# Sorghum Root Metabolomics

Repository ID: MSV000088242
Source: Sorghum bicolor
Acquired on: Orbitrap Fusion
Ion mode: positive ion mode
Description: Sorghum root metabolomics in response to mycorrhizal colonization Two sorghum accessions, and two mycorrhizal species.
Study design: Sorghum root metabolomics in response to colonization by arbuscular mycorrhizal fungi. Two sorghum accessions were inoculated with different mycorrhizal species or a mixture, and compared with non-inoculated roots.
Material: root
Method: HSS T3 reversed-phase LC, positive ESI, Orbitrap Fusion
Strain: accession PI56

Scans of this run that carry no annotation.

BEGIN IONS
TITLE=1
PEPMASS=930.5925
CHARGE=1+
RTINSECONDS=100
122.9242 56
190.9120 19
206.8859 100
206.9082 5
208.9731 3
222.9880 11
258.9004 3
274.8736 50
290.8477 44
345.0000 7
END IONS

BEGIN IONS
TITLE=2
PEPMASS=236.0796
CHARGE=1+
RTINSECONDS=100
97.5556 2
149.0110 29
162.0427 100
173.4987 6
173.5168 9
177.0662 17
END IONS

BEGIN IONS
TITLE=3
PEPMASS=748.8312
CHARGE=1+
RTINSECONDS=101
122.9237 10
165.9664 5
192.9982 8
208.9724 33
222.9875 17
247.9130 5
261.9280 10
329.0246 10
344.9985 100
366.9825 5
END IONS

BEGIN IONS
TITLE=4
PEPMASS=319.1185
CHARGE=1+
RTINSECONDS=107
104.1066 36
136.0615 20
184.0637 100
END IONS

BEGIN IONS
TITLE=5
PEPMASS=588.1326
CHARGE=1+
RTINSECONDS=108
104.1065 19
184.0636 100
199.1335 2
217.1180 6
222.0196 47
455.8631 2
537.7249 2
END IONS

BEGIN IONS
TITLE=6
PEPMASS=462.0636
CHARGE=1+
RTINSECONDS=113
84.0443 65
86.0959 100
136.0391 45
142.0309 51
143.0344 66
177.9983 58
186.0211 60
289.0745 37
298.0549 61
342.0476 89
END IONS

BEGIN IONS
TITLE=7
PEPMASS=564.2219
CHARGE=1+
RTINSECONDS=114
86.0961 5
133.0965 7
166.1220 4
198.0214 100
252.0687 12
270.0790 54
402.1697 8
404.4374 4
422.1099 5
END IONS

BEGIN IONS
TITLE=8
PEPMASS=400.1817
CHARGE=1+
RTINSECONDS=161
118.0859 3
136.0612 100
178.0718 8
202.0716 2
208.0815 4
214.0709 2
232.0829 11
250.0933 9
268.1039 62
END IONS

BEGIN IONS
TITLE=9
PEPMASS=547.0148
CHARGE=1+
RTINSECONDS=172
216.9923 33
235.0026 35
239.0128 25
267.0074 29
283.0030 36
310.9979 94
329.0085 42
336.9771 44
354.9880 95
372.9982 100
END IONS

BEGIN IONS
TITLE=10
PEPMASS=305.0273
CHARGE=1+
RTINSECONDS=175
150.0546 10
160.0755 12
174.0911 93
188.0703 9
190.0859 43
200.0701 12
216.0651 44
218.0808 58
234.0757 18
262.0705 100
END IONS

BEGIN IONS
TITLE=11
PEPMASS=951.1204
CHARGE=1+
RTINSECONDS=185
202.1064 2
344.0678 5
362.0766 23
403.0925 8
456.1153 4
474.1286 21
490.1446 2
492.1393 100
END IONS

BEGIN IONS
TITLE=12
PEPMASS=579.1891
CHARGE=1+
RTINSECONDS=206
189.8293 4
202.9773 4
315.1047 8
579.1899 100
END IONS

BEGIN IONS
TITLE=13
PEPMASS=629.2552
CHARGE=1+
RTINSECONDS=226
144.0795 5
188.0703 100
205.0976 14
339.7506 5
470.8366 5
END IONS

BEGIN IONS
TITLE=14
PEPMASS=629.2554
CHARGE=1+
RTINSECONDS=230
146.0597 7
188.0705 100
205.0973 11
482.4475 2
END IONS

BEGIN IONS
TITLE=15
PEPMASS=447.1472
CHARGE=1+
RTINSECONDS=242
83.1198 5
86.0960 10
289.3268 7
315.1042 14
336.0063 6
447.1481 100
END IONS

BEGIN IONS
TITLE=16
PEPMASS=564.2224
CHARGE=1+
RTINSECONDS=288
198.0215 100
230.8997 6
246.9434 5
252.0691 16
270.0792 48
278.8066 5
286.3227 5
402.1700 9
END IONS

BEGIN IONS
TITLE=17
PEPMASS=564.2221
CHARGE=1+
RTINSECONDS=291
115.0864 3
116.0703 3
133.0970 7
160.0061 5
198.0219 100
198.0433 3
252.0689 17
270.0796 52
384.1589 6
402.1708 6
END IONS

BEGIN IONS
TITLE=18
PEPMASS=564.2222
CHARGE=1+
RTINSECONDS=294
115.0864 4
116.0704 4
133.0970 6
160.0061 7
198.0005 4
198.0217 100
252.0688 11
270.0793 49
384.1582 7
402.1677 5
END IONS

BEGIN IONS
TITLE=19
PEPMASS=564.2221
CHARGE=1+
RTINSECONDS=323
160.0059 7
198.0214 100
208.8624 4
252.0694 14
270.0791 50
384.1606 7
402.1650 6
END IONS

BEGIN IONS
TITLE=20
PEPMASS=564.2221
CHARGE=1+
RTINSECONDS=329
115.0860 4
116.0703 3
133.0967 7
160.0060 4
198.0217 100
198.0428 3
252.0687 11
270.0796 43
384.1589 5
402.1719 6
END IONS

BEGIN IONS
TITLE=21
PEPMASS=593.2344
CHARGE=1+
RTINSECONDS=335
146.0600 12
155.0699 12
159.0915 4
181.0490 5
188.0706 100
205.0972 8
209.0816 3
227.0915 19
269.0813 29
564.3713 3
END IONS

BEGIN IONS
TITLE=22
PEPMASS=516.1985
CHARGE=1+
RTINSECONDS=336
146.0599 14
188.0706 100
205.0968 6
206.2076 3
269.8352 3
318.6688 3
443.4782 3
END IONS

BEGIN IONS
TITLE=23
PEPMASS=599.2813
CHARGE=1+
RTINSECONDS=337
86.9698 4
92.9373 4
109.1011 4
133.1007 10
146.0596 7
169.1224 8
188.0702 100
197.1167 11
205.0972 11
END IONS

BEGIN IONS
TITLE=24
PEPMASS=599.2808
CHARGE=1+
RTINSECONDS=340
115.0384 4
133.1009 8
141.0543 4
146.0597 7
169.1225 5
179.1070 4
188.0705 100
197.1169 10
205.0972 11
215.1279 4
END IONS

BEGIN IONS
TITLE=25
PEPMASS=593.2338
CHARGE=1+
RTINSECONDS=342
118.0644 2
146.0597 10
155.0699 8
181.0497 3
188.0705 100
205.0966 8
227.0914 17
269.0812 25
END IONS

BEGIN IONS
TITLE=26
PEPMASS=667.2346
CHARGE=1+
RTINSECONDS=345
146.0599 10
188.0702 100
205.0976 12
333.0416 5
522.4026 5
591.3263 5
658.1093 5
END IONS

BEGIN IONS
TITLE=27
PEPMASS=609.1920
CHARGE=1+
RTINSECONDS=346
133.0101 3
146.0595 11
159.0918 3
188.0705 100
205.0970 11
285.0764 7
475.8297 3
518.5872 3
END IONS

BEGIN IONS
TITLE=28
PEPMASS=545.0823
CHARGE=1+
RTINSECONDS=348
123.0436 27
173.9605 12
190.0315 13
199.9762 12
215.9702 12
233.9820 16
235.9763 13
246.9924 38
275.9926 100
294.0036 21
END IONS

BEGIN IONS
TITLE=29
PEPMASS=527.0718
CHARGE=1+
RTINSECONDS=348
123.0440 9
188.0702 22
215.9706 10
271.9980 6
275.9924 100
277.0007 12
289.0020 6
290.0087 8
349.0228 9
378.0244 24
END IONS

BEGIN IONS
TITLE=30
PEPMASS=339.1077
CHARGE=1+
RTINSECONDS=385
132.0439 15
132.0805 22
142.0636 5
160.0753 100
178.0591 5
END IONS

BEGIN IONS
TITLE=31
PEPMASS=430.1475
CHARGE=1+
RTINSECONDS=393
101.4556 3
124.9436 3
173.4964 9
173.5150 24
269.0477 8
269.0807 100
END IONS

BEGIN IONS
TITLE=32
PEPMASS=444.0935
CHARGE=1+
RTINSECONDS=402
100.1130 5
236.0347 16
282.0403 100
392.8534 6
END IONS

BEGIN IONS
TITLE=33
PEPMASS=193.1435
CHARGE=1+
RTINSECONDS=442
80.4865 5
107.0485 20
135.0435 100
146.3683 6
173.4969 11
173.5148 25
175.2157 5
END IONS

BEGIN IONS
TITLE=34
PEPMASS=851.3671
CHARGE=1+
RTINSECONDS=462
173.1320 6
191.1428 7
203.0524 100
393.1893 31
437.1798 47
END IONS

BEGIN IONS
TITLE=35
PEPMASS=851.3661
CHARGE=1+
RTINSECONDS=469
173.1324 6
191.1429 5
203.0524 100
393.1304 2
393.1880 36
437.1780 45
END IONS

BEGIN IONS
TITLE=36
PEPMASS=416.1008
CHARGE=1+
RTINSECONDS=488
86.0959 14
138.0731 4
201.1227 15
255.0647 100
413.7540 4
END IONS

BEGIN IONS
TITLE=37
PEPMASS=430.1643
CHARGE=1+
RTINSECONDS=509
98.0595 10
160.0060 37
182.0272 6
198.0218 100
210.0195 3
214.0531 7
226.0899 3
252.0690 9
270.0794 3
277.2599 2
END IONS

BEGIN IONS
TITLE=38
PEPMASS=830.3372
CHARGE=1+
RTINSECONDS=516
247.9973 31
250.0650 45
267.0675 29
268.0755 79
292.0753 19
298.0857 23
310.0865 20
322.0861 48
334.0865 31
346.0863 100
END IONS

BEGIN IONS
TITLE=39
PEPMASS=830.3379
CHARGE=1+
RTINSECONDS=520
247.9972 41
268.0755 86
280.0758 35
292.0756 35
298.0862 45
322.0861 100
340.0972 53
346.0868 32
376.0972 37
394.1068 34
END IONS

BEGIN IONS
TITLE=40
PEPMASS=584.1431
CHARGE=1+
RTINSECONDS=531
136.0963 5
153.0179 13
208.0428 10
209.0267 13
240.9531 4
254.0479 100
270.0786 5
270.7124 4
340.1202 5
END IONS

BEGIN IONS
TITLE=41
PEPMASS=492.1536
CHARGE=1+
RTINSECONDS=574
120.0806 5
156.0476 6
184.0421 13
200.1737 4
208.0780 11
225.1056 4
226.0892 100
226.1147 6
244.0999 53
308.8576 5
END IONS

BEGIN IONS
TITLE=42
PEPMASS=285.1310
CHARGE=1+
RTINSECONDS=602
95.0853 3
197.1327 3
199.0932 3
225.1277 4
227.1065 12
242.0571 11
243.1373 8
267.0650 5
270.0524 19
285.1308 100
END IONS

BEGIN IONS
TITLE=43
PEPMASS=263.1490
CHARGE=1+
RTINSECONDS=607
87.2797 6
90.5070 5
95.0852 12
113.0593 100
173.5132 46
224.3379 6
END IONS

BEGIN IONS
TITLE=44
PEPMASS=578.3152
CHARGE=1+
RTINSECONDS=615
135.1165 5
175.1485 5
177.0545 6
219.1381 11
325.8651 5
331.0810 9
542.2922 11
560.3056 18
578.3145 100
END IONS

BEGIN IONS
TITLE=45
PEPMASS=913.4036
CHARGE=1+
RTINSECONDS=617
153.9128 3
249.1455 6
293.1352 14
311.1457 4
353.1571 9
395.2013 4
397.1467 44
477.2466 19
539.2455 100
645.3331 4
END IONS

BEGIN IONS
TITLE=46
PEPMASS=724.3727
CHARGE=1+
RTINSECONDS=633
187.9989 4
339.8559 4
374.9700 5
482.3104 5
526.2985 36
544.3090 62
562.3198 100
580.6328 6
706.3607 6
724.3711 77
END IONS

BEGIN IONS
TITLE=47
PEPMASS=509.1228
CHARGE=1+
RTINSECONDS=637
97.1338 5
165.0901 5
329.0649 8
331.0804 15
371.0929 11
373.0703 44
437.3152 6
509.1237 100
END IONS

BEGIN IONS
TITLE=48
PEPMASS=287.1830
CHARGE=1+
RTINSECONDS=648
102.0637 3
121.0279 18
153.0181 6
161.0596 4
255.1217 4
287.1830 100
END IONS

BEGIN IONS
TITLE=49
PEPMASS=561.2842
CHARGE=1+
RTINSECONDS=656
151.1115 49
155.1071 11
177.1271 11
247.2058 10
257.1899 10
275.2010 25
293.2111 100
300.1270 10
307.1725 14
396.2227 16
END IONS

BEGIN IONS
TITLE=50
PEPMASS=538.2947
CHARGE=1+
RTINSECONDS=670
118.0857 15
143.0269 51
168.0587 18
169.0668 8
201.0927 32
202.0993 11
377.4227 4
461.2710 22
476.2946 77
494.3046 100
END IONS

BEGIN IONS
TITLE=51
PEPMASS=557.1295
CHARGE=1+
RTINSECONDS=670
121.0278 49
271.0600 2
309.0757 100
323.0896 3
467.1112 4
END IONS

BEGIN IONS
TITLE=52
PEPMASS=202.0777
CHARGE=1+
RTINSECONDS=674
99.0549 2
119.0858 3
125.0142 2
143.0253 100
161.8081 2
END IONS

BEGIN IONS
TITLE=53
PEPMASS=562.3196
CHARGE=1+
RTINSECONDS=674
237.0813 2
288.1031 1
480.2933 1
482.3042 1
498.3050 1
500.3194 4
508.2876 4
526.2977 17
544.3083 14
562.3192 100
END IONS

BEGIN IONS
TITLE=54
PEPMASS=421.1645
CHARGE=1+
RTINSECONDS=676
135.1167 3
153.0909 4
157.1020 3
253.1955 8
271.2048 10
289.7924 3
299.2006 7
317.2085 4
419.4197 4
421.1648 100
END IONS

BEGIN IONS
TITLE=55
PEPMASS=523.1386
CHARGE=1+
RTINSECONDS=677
121.1007 7
245.7684 7
255.0651 10
269.0793 6
272.9748 5
274.2075 6
283.1657 6
338.2774 8
403.0800 12
523.1376 100
END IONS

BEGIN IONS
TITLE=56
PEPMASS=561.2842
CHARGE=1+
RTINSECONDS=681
207.0579 5
237.0798 7
288.1011 6
432.2183 5
472.2877 8
482.3060 8
498.3046 7
500.3194 16
526.2983 52
544.3090 100
END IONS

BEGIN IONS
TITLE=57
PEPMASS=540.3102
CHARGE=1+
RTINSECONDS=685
118.0855 18
143.0267 44
168.0585 21
201.0924 27
202.1002 13
277.2158 11
295.2261 6
463.2867 26
478.3097 77
496.3204 100
END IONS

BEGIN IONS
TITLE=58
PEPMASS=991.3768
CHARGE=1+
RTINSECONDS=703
95.9334 4
117.0874 4
175.1480 7
245.0643 7
289.0529 100
397.4620 4
463.1953 8
507.1831 11
END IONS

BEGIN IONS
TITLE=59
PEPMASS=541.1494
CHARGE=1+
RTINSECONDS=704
121.0275 18
255.0648 66
269.0806 46
281.0807 100
295.0597 8
383.0919 46
384.0994 34
401.1021 9
421.0909 6
523.1244 13
END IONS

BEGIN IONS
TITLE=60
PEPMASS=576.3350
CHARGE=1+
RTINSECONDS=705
82.0091 3
292.7217 3
522.3021 4
540.3146 20
558.3240 11
576.3354 100
END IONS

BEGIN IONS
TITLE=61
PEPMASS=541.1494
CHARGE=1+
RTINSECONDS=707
121.0279 10
155.0096 8
217.1217 10
255.0647 46
269.0807 48
281.0807 100
383.0916 39
384.0991 35
401.1021 13
523.1375 13
END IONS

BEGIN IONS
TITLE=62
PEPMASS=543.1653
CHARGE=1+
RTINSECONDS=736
255.0650 100
281.0809 84
395.9056 4
407.1128 6
417.1325 23
END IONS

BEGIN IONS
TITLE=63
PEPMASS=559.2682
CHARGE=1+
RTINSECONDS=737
293.0791 8
319.0965 24
343.0978 5
357.1118 6
371.1291 6
386.1525 5
387.1580 6
477.1907 7
541.2605 6
559.2700 100
END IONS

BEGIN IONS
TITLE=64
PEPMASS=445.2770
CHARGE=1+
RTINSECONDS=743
89.1050 3
126.8657 2
127.8295 2
158.0015 2
402.1385 3
445.2769 100
END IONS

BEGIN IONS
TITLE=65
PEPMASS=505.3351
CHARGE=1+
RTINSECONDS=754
94.3377 5
106.2282 5
145.6169 5
148.5142 8
173.5080 20
359.5593 5
505.3350 100
END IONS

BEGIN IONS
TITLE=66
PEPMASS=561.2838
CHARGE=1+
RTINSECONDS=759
94.8284 5
112.4070 5
173.4989 18
173.5181 23
231.6244 5
319.0960 10
561.2842 100
END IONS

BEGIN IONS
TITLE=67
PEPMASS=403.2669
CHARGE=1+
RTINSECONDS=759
179.0445 4
271.0764 3
363.1609 4
403.2668 100
END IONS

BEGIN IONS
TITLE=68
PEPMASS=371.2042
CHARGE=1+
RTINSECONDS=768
270.1018 5
272.7305 4
311.1818 5
354.1580 26
371.2042 100
END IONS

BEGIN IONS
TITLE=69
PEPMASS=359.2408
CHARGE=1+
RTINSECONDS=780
111.4716 6
135.7991 6
148.5110 10
148.5219 9
173.5080 15
197.1948 5
359.2405 100
END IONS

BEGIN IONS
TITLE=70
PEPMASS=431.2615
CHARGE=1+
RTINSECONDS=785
100.8636 5
102.1379 5
132.0846 6
269.0803 26
373.2917 6
413.1378 6
431.2619 100
END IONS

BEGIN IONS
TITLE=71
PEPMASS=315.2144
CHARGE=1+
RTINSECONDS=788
110.9509 4
187.0749 11
226.9032 4
315.2141 100
END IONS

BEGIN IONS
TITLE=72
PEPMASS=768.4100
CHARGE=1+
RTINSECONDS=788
177.0336 8
397.3103 9
425.3078 10
466.3137 16
482.3082 30
500.3201 23
567.3264 28
585.3359 100
603.3471 70
657.3593 11
END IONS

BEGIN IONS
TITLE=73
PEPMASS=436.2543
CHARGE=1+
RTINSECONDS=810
112.4622 5
113.0592 100
138.2823 6
173.4988 32
173.5184 34
193.4662 6
212.3592 5
422.5283 6
END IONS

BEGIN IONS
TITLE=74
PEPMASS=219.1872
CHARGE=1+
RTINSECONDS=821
95.0486 11
159.1175 4
163.1241 6
219.1869 100
END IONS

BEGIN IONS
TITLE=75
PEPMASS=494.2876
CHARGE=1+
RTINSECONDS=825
196.1328 5
206.1000 2
304.2630 11
322.2289 2
322.2739 100
END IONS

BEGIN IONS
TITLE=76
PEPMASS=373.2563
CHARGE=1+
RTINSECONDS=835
116.0094 3
165.9664 3
178.0123 4
269.2659 5
270.2701 11
373.2560 100
END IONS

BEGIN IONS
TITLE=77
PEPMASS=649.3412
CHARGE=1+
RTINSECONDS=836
106.0513 3
180.1004 4
487.2874 36
574.6480 3
649.3394 100
END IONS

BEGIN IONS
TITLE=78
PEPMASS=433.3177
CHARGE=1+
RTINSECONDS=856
173.5137 100
202.4948 11
206.2198 12
211.6535 12
376.2589 58
END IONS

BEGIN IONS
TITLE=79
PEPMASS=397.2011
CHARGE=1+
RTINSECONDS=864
115.6136 15
119.4044 17
173.5000 100
173.5192 81
263.3579 17
END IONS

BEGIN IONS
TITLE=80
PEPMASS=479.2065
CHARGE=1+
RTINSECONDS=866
293.0812 8
434.4751 6
435.1801 99
436.1805 7
479.2064 100
END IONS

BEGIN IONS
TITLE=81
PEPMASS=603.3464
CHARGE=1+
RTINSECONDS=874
172.0291 4
418.3091 4
464.3007 5
466.3140 30
483.3176 6
484.3243 42
567.3272 10
585.3359 100
585.4425 6
603.3464 67
END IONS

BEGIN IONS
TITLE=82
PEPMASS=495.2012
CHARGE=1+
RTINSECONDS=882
104.1063 4
106.8696 3
184.0731 18
185.0765 6
276.0528 4
308.0675 5
309.0759 22
435.1814 12
495.2012 100
END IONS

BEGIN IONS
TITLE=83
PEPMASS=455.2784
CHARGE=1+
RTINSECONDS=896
124.0956 5
156.0913 4
166.1895 5
196.0170 4
326.1636 6
410.2210 100
END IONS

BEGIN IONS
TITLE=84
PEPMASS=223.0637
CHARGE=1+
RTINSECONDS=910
85.1180 47
134.9378 39
207.0301 52
209.0108 100
END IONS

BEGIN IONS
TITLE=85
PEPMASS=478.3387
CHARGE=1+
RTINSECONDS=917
87.0913 100
308.1969 41
317.6848 6
374.2449 14
392.2572 8
END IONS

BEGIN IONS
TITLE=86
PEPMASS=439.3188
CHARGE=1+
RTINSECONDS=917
191.1790 10
203.1790 18
207.1125 10
208.1153 10
308.1971 21
309.1999 73
310.2024 100
375.2470 13
376.2499 72
394.2606 10
END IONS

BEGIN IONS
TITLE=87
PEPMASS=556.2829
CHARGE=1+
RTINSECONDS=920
119.0851 43
215.0463 25
216.8409 7
275.0677 13
315.0977 11
333.1245 15
363.7054 8
393.1460 100
433.1778 30
511.2209 10
END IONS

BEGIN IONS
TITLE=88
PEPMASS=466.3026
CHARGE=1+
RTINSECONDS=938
92.0783 5
235.1190 13
291.1940 100
373.8589 5
375.2521 35
END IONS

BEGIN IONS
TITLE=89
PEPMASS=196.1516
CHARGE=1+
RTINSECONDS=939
80.9998 20
81.0694 20
89.0413 2
91.0569 100
93.0362 12
95.0154 14
96.9947 8
105.0722 3
107.0518 10
117.0725 3
END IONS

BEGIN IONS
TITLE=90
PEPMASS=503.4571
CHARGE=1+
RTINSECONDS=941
81.0694 2
123.1161 29
364.3209 34
402.3730 2
409.6989 2
430.3010 5
430.3675 100
503.4570 24
END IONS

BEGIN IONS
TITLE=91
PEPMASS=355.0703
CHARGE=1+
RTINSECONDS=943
91.0568 52
95.0850 4
97.1006 2
135.1164 2
266.9992 5
268.9781 22
285.0096 100
285.0463 3
303.0199 12
END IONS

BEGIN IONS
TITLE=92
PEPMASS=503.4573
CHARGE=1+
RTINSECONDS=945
123.1162 27
167.1826 4
364.3206 31
430.3677 100
503.4562 22
END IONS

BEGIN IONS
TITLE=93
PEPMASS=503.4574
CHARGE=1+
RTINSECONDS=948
123.1161 28
190.1113 3
364.3208 28
430.3679 100
503.4580 24
END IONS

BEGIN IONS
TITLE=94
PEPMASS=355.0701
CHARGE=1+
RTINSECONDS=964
91.0568 56
120.8720 3
136.8425 2
253.3102 2
266.9977 5
268.9781 23
285.0096 100
285.0463 4
303.0204 15
308.9001 2
END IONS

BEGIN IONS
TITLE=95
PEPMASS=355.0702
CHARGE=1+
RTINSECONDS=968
87.9911 3
91.0568 52
109.1007 3
139.8334 3
266.9991 4
268.9782 20
285.0097 100
303.0202 14
308.9005 4
341.2614 3
END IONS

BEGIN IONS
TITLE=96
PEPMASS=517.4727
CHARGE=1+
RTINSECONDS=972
81.0696 4
82.9165 3
114.1292 3
123.1164 79
378.3374 11
395.4868 4
444.3835 100
517.4731 50
END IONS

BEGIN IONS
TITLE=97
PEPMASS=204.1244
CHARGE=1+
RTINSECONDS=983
90.9472 13
99.9476 4
108.9576 3
112.9662 3
113.9631 31
121.0278 22
121.0383 5
131.9737 13
136.0866 3
149.0228 100
END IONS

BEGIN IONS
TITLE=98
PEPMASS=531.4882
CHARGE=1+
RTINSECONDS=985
102.1152 6
123.1162 32
392.3526 29
458.3995 100
531.4876 26
END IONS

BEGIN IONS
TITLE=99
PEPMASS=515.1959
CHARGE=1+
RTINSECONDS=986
173.5092 42
173.7277 6
209.3330 5
515.1954 100
END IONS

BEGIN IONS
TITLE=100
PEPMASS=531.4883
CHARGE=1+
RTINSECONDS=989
123.1161 27
155.0462 5
392.3517 24
458.3995 100
531.4887 30
END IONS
